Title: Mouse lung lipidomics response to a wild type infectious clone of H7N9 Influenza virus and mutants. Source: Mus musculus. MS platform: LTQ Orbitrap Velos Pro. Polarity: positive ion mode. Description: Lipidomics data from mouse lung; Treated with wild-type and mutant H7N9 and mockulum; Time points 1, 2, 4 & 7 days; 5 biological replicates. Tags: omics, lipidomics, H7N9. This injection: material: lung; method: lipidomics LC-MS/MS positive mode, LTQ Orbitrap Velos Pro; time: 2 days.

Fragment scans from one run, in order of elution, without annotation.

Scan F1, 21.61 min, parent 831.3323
Tall (above 30% of base peak): 116.968 184.073 195.036. Medium (10-30%): 525.167. Short (below 10%): 103.957 113.927 185.078 229.849 334.011 420.691 469.103 659.304.

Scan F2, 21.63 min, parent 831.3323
Tall (above 30% of base peak): 194.965. Medium (10-30%): 646.607 813.527. Short (below 10%): 283.338 645.620 812.626.

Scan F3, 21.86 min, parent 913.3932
Tall (above 30% of base peak): 629.313 728.646 825.668 826.579 828.547 895.722. Medium (10-30%): 578.526 594.767 612.602 633.338 648.113 653.659 654.750 662.794 692.486 696.513 710.717 794.379 795.368 833.717 839.464 850.527 854.853 869.512 876.446 894.871 896.682 904.333.

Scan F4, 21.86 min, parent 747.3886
Tall (above 30% of base peak): 184.073 463.221. Medium (10-30%): 185.077 465.236 525.156 530.367. Short (below 10%): 192.771 296.148 336.338 356.713 509.355.

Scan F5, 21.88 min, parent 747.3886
Tall (above 30% of base peak): 183.995 606.519 649.602 687.279 702.548 729.544 730.584. Medium (10-30%): 421.312 463.222 465.376 467.165 505.351 519.309 527.052 529.408 531.834 535.455 547.315 562.442 659.437 662.551 673.592 684.476 685.266 689.292 701.352 703.534 704.547.

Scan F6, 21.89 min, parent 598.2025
Tall (above 30% of base peak): 535.094. Medium (10-30%): 449.170 503.093 521.195. Short (below 10%): 494.285 542.303 553.504 580.481.

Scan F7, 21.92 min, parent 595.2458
Tall (above 30% of base peak): 549.488 577.310. Medium (10-30%): 334.306 355.310 367.210 377.429 449.332 488.342 497.466 510.102 519.373 529.907 531.517 532.667 535.477 537.432 539.267 550.447 558.811 567.562 578.458. Short (below 10%): 291.149 373.108 435.457 447.506 502.268 502.879 536.517.

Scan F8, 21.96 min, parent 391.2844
Tall (above 30% of base peak): 113.122 148.974 279.151. Medium (10-30%): 166.991 251.043 261.209 373.286.

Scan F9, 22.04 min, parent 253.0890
Tall (above 30% of base peak): 194.968 210.971 235.093. Medium (10-30%): 59.076 168.975 193.063 207.208 217.186. Short (below 10%): 110.960 123.160 137.132 151.133 225.091.

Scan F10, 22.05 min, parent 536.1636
Tall (above 30% of base peak): 149.045 281.051 299.062 415.037. Medium (10-30%): 167.055 184.073 221.084 223.063 341.018 344.976 359.029. Short (below 10%): 104.107 147.066 225.043 239.095 326.966.

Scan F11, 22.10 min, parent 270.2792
Tall (above 30% of base peak): 158.100 252.248 253.168. Short (below 10%): 210.128 225.991.

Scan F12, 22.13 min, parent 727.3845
Tall (above 30% of base peak): 219.174 369.183 613.268 669.330. Medium (10-30%): 557.208 607.561. Short (below 10%): 119.091 165.083 165.867 173.101 184.074 212.217 257.161 301.016 327.036 350.682 425.516 433.131 464.700 629.533 685.482 703.221.

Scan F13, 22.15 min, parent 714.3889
Tall (above 30% of base peak): 313.120 369.183 557.206 613.269. Medium (10-30%): 181.026 283.109 669.331. Short (below 10%): 189.031 227.047 245.094 283.263 501.144.

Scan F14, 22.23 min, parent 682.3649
Tall (above 30% of base peak): 581.242 637.305. Medium (10-30%): 525.179. Short (below 10%): 393.087.

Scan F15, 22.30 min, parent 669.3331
Tall (above 30% of base peak): 181.026 313.120 369.183 557.206. Medium (10-30%): 189.031 227.047 245.094 283.109 613.269. Short (below 10%): 147.117 241.062 501.144.

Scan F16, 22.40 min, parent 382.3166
Tall (above 30% of base peak): 103.031 175.062 364.276. Medium (10-30%): 337.216. Short (below 10%): 290.328 319.209 322.199 365.164 382.322.

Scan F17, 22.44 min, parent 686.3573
Tall (above 30% of base peak): 429.039 430.068 431.043 546.410 668.447 669.379. Medium (10-30%): 355.098 356.086 356.995 371.179 432.084 641.386. Short (below 10%): 341.167 343.106 565.041 587.650 588.535 623.647.

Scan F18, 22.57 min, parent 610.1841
Tall (above 30% of base peak): 221.084 355.070. Medium (10-30%): 149.045 184.073 239.095 281.051 285.010 299.062 400.984. Short (below 10%): 266.999 344.977 415.036 418.995.

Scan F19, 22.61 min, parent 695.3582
Tall (above 30% of base peak): 510.452 677.444 686.868. Medium (10-30%): 505.568 524.417 525.438 547.476 552.024 552.669 577.329 581.486 593.386 594.367 597.520 614.728 619.333 624.630 632.534 634.879 637.631 649.914 650.568 663.422 676.474 678.341. Short (below 10%): 358.125 411.239 633.297.

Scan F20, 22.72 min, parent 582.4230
Tall (above 30% of base peak): 524.334 526.177. Medium (10-30%): 519.405 525.130 527.279 537.444 564.309. Short (below 10%): 371.166 433.146 441.278 501.468 552.312 565.404.

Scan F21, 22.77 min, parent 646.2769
Tall (above 30% of base peak): 506.410 602.473 628.370. Medium (10-30%): 225.963. Short (below 10%): 306.038 346.027 505.491 603.293 629.514.

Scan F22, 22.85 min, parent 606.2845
Tall (above 30% of base peak): 321.921 546.318 588.255. Medium (10-30%): 265.154 516.319. Short (below 10%): 267.169 268.046 548.432.

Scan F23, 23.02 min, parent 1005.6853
Tall (above 30% of base peak): 379.363 524.608 546.327 601.519 645.755 777.505 902.654 911.772 920.597 921.484 987.651. Medium (10-30%): 481.342 482.297 531.298 557.457 573.356 583.516 615.648 656.308 703.618 707.365 708.433 751.298 799.019 918.518 946.486 969.265 979.242.

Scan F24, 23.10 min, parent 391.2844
Tall (above 30% of base peak): 113.075 148.941 279.110. Medium (10-30%): 71.091 166.967 195.083 261.077 373.188. Short (below 10%): 285.288.

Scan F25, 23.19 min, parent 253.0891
Tall (above 30% of base peak): 194.986 210.988 235.163. Medium (10-30%): 193.034 207.169 217.176. Short (below 10%): 111.148 169.012 177.091 197.133 207.922 225.246.

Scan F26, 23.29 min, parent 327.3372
Tall (above 30% of base peak): 98.984 174.992. Short (below 10%): 251.000.

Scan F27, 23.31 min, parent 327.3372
Tall (above 30% of base peak): 250.955. Medium (10-30%): 309.198. Short (below 10%): 174.984 251.873 253.100 267.161 281.298 285.021 310.295.

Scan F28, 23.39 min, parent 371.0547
Tall (above 30% of base peak): 259.176 329.034 355.090. Medium (10-30%): 129.007 195.075 241.126 310.961 353.274. Short (below 10%): 146.997 295.022 309.343 325.327.

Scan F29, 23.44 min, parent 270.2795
Tall (above 30% of base peak): 252.275 253.304. Medium (10-30%): 234.189 235.263 242.174 261.263. Short (below 10%): 123.110 225.109 228.189.

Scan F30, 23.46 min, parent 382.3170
Tall (above 30% of base peak): 103.033 175.050 364.287. Medium (10-30%): 337.136. Short (below 10%): 319.230 323.306 365.247.

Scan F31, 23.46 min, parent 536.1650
Tall (above 30% of base peak): 149.045 281.051 299.062 344.976. Medium (10-30%): 167.055 221.084 341.018 359.029 415.037. Short (below 10%): 147.066 184.073 223.064 225.043 239.095 326.966.

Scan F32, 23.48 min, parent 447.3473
Tall (above 30% of base peak): 125.000 149.023 163.015 208.995. Medium (10-30%): 109.100 181.027 313.274 343.014 361.026. Short (below 10%): 100.112 123.941 237.858 266.210 301.801 311.294 422.919 435.356.

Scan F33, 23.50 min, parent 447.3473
Tall (above 30% of base peak): 141.009 289.064 307.124 429.307 430.967. Medium (10-30%): 99.058 387.233. Short (below 10%): 148.936 313.260 343.067 384.316 389.265 391.118 402.283 411.303.

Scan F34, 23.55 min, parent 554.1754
Tall (above 30% of base peak): 371.080 491.437 509.384 536.446 537.482. Medium (10-30%): 449.321 473.526 490.583 508.299 535.558. Short (below 10%): 327.308 349.323 413.389 431.182 463.274 494.474 495.588 516.050 519.411 538.264.

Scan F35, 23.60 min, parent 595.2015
Tall (above 30% of base peak): 577.319 578.923. Medium (10-30%): 183.965 373.105 421.318 438.258 446.184 465.247 481.401 488.100 496.458 497.427 519.276 521.378 530.892 531.657 534.482 536.346 537.448 550.430 559.372. Short (below 10%): 195.041 289.103 339.910 409.152 447.160 480.333 545.345.

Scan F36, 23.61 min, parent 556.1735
Tall (above 30% of base peak): 371.070 373.156 493.233 511.078 538.394 539.459. Medium (10-30%): 223.155 381.151 475.454 496.301 498.355 521.127 537.532. Short (below 10%): 283.214 297.296 311.307 315.100 372.126 383.195 417.393 435.301 465.365 474.579 480.012 482.324 483.282 491.795 511.968.

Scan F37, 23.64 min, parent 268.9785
Tall (above 30% of base peak): 268.981. Short (below 10%): 95.086 96.079 108.091 109.101 110.957 205.195 229.000 233.228 246.990 251.163 251.201 253.966 261.245.

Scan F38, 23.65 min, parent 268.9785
Tall (above 30% of base peak): 251.147. Medium (10-30%): 233.231 252.071. Short (below 10%): 109.068 123.155 127.131 135.038 159.045 191.134 193.215 209.107 223.224.

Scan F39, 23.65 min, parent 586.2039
Tall (above 30% of base peak): 373.089 374.089 375.096 523.102. Medium (10-30%): 371.092 372.108. Short (below 10%): 225.038 357.032 359.050.

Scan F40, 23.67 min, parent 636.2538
Tall (above 30% of base peak): 371.067. Medium (10-30%): 184.030 519.225 524.552 591.517 617.709 618.515. Short (below 10%): 353.221 451.465 547.167 573.404 576.340 577.990 579.332 580.288 592.432 619.550.

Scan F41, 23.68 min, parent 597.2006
Tall (above 30% of base peak): 339.361 367.375 371.177 372.056 449.195 492.271 524.917 539.397 541.293 552.693 578.537 579.427 581.050. Medium (10-30%): 281.250 341.319 374.070 409.344 427.184 454.685 497.346 500.409 516.092 523.286 533.458 534.462 536.499 537.330 580.047.

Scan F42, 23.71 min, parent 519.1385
Tall (above 30% of base peak): 149.045 281.051 299.062 344.977. Medium (10-30%): 221.084 326.966 359.028 415.036. Short (below 10%): 147.066 167.055 223.063 225.042 239.095 341.017.

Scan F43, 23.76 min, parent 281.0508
Tall (above 30% of base peak): 221.142 263.125. Medium (10-30%): 235.166 239.084 245.145 264.109. Short (below 10%): 123.018 124.952 137.179 149.037 151.039 179.094 183.233 197.059 207.059 209.051 217.185 253.032 258.033 267.141.

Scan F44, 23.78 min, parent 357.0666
Tall (above 30% of base peak): 287.007 357.068. Medium (10-30%): 268.996 285.010 286.010. Short (below 10%): 266.998 341.037.

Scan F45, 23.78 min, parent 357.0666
Tall (above 30% of base peak): 265.228 268.940 283.190 339.276. Medium (10-30%): 267.011 267.982. Short (below 10%): 247.207 286.977 341.071.

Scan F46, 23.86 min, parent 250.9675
Tall (above 30% of base peak): 175.017 233.151. Medium (10-30%): 117.049 177.222 205.160 207.115 209.105 210.109 234.043. Short (below 10%): 98.941 109.025 123.144 133.097 137.156 141.092 151.062 163.115 167.199 187.175 193.094 195.147 232.146.

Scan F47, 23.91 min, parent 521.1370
Tall (above 30% of base peak): 283.053 505.127. Medium (10-30%): 281.025 282.011. Short (below 10%): 502.525 503.385 504.209.

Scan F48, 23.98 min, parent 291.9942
Tall (above 30% of base peak): 246.802 250.124 274.248 275.269. Medium (10-30%): 121.058 131.114 134.047 137.095 152.109 157.115 159.001 160.142 169.120 231.168 245.238 256.248 257.214. Short (below 10%): 123.090 146.157 176.087 185.095 212.014 216.067 218.198 234.187 238.124 255.032 268.988.

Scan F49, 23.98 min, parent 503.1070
Tall (above 30% of base peak): 149.045 281.051 299.062 344.977 415.037. Medium (10-30%): 167.055 221.084 326.966 341.018 359.029. Short (below 10%): 147.066 239.095.

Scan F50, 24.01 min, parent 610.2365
Tall (above 30% of base peak): 149.045 221.084 285.010 299.062 355.070 400.985. Medium (10-30%): 239.095 266.999 281.051 344.976 418.995. Short (below 10%): 167.056 184.073 225.044 268.980 326.967 415.038.

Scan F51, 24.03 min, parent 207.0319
Tall (above 30% of base peak): 125.071 207.032. Short (below 10%): 164.930 192.980 196.975.
